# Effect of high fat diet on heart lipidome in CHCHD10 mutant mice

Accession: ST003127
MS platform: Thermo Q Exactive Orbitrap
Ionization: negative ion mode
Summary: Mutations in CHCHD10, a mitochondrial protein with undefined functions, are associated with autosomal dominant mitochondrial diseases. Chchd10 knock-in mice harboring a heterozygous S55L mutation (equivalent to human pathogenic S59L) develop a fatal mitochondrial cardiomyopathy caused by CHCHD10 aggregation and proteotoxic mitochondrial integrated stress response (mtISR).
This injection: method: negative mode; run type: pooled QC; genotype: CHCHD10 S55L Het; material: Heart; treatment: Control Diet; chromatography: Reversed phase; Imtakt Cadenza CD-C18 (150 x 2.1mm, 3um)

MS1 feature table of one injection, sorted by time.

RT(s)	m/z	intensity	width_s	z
1530	788.5230	8.3e4	2	-
1535	1192.0695	9.5e4	7	-
1536	1190.0632	2.1e5	7	1
1539	850.5617	1.8e5	2	-
1539	885.5510	1.6e5	1	1
1539	802.5616	1.6e5	1	1
1539	826.5616	1.1e5	1	1
1557	1258.1254	8.4e5	7	1
1557	1304.1317	9.8e4	7	1
1581	1326.1877	2.7e5	8	1
1581	1328.1949	1.2e5	9	1
1615	632.8867	9.0e4	159	-
1622	885.5511	1.3e5	1	1
1622	832.6077	1.0e5	1	1
1622	826.5615	9.5e4	2	-
1622	802.5612	8.8e4	1	-
1639	299.9192	8.2e4	15	-
1640	463.1315	1.1e5	125	-
1640	390.8704	8.2e4	9	1
1640	395.1436	2.8e5	168	-
1641	531.1188	8.6e4	8	-
1642	254.0647	5.5e5	183	-
1642	475.0174	1.1e5	6	-
1642	599.1068	8.6e4	4	1
1642	390.0398	2.5e5	7	1
1642	322.0521	2.5e5	80	1
1642	543.0056	9.9e4	4	-
1643	458.0273	3.2e5	7	1
1643	610.9934	1.1e5	5	-
1643	678.9800	8.6e4	4	1
1643	341.1091	8.5e4	12	-
1644	526.0146	2.8e5	6	1
1644	594.0023	2.8e5	6	1
1644	661.9900	2.5e5	6	1
1644	729.9775	2.3e5	6	1
1644	605.8900	2.1e5	6	-
1644	797.9651	2.0e5	6	1
1644	537.9019	2.0e5	7	-
1644	469.9134	1.5e5	7	-
1644	401.9255	1.4e5	7	-
1644	333.9383	1.3e5	7	-
1644	236.9303	1.2e5	7	-
1644	367.9067	9.8e4	10	1
1645	387.1148	1.5e5	13	-
1645	865.9527	1.5e5	5	-
1645	578.8695	1.4e5	6	-
1645	249.9782	1.4e5	7	-
1645	673.8767	1.4e5	6	-
1645	510.8817	1.3e5	7	-
1645	741.8646	1.3e5	6	-
1645	646.8577	1.2e5	6	-
1645	714.8442	1.1e5	6	-
1645	928.8365	1.1e5	5	-
1645	933.9406	1.1e5	5	1
1645	706.9398	1.0e5	13	1
1645	503.8817	9.5e4	7	1
1645	677.9654	9.5e4	6	-
1645	782.8331	9.2e4	7	-
1645	204.9403	8.7e4	8	-
1645	809.8501	8.6e4	5	-
1645	435.8942	8.6e4	9	1
1645	442.8945	8.2e4	7	-
1645	588.8982	1.0e6	6	1
1645	656.8858	6.7e5	6	1
1645	724.8735	4.9e5	6	1
1645	792.8609	3.2e5	5	1
1645	860.8484	1.9e5	5	1
1645	235.9260	1.4e5	6	-
1645	745.9517	8.8e4	6	-
1646	520.9104	1.0e6	6	1
1646	452.9232	8.7e5	7	1
1646	316.9480	8.7e5	7	1
1646	248.9606	6.9e5	8	-
1646	384.9356	6.8e5	8	1
1646	604.8723	4.5e5	6	-
1646	740.8473	3.1e5	6	-
1646	808.8350	2.2e5	5	-
1646	876.8227	1.4e5	5	-
1647	536.8846	4.2e5	6	-
1647	672.8601	3.5e5	6	-
1647	468.8970	2.8e5	7	-
1647	400.9095	1.5e5	8	-
1647	620.8461	1.2e5	6	-
1647	944.8107	1.1e5	5	1
1647	688.8338	1.0e5	6	-
1647	824.8083	8.7e4	4	-
1647	552.8586	8.7e4	8	-
1647	332.9222	1.1e5	9	-
1647	514.8935	8.9e4	6	-
1647	396.8912	8.5e4	7	-
1648	756.8207	1.1e5	6	-
1649	730.8319	8.0e4	4	-
1650	458.8800	8.0e4	9	-
1651	828.5771	9.7e5	3	1
1651	804.5766	9.4e5	3	1
1651	854.5926	8.6e5	3	1
1651	746.5142	8.0e5	3	-
1651	832.6077	7.7e5	3	1
1651	766.5400	7.7e5	3	1
1651	790.5398	7.2e5	3	1
1651	747.5191	7.0e5	3	1
1651	878.5929	6.7e5	3	1
1651	887.5651	6.3e5	3	1
1651	764.5245	5.1e5	3	1
1651	742.5404	4.4e5	3	1
1651	740.5243	3.8e5	3	1
1651	714.5089	3.7e5	3	1
1651	609.5581	3.6e5	3	1
1651	738.5091	3.6e5	3	1
1651	772.5297	3.4e5	3	1
1651	581.5270	2.8e5	3	1
1651	788.5225	2.7e5	3	1
1651	778.5612	2.3e5	2	1
1651	861.5509	2.2e5	3	1
1651	692.6208	2.1e5	3	1
1651	744.5557	2.1e5	3	1
1651	852.5766	2.1e5	3	1
1651	774.5445	2.0e5	3	1
1651	666.6052	1.9e5	3	1
1651	638.5726	1.8e5	3	1
1651	722.5140	1.6e5	2	-
1651	664.5894	1.5e5	3	1
1651	697.4822	1.3e5	3	1
1651	575.5392	1.2e5	3	1
1651	857.6759	1.2e5	3	1
1651	725.5133	1.1e5	2	-
1651	831.6574	1.1e5	3	1
1651	810.5300	1.0e5	3	1
1651	898.5802	1.0e5	3	1
1651	836.5435	1.0e5	3	1
1651	870.5495	1.0e5	3	1
1651	626.5490	9.9e4	3	1
1651	709.6114	9.9e4	4	1
1651	690.6053	9.9e4	3	1
1651	636.5578	9.8e4	3	1
1651	896.5645	9.6e4	3	1
1651	694.6356	9.5e4	3	-
1651	750.5470	9.3e4	3	1
1651	683.5955	9.3e4	3	1
1651	610.5415	9.0e4	3	-
1651	637.5898	8.7e4	3	1
1651	699.4972	8.2e4	3	-
1651	858.6222	8.2e4	3	1
1651	254.9172	8.0e4	11	-
1654	826.5621	4.4e5	2	1
1654	762.5091	3.7e5	2	1
1654	834.5304	2.3e5	5	1
1654	850.5619	1.9e5	5	1
1654	953.5392	1.0e5	2	1
1654	747.5678	9.5e4	2	1
1662	231.9320	3.1e5	22	-
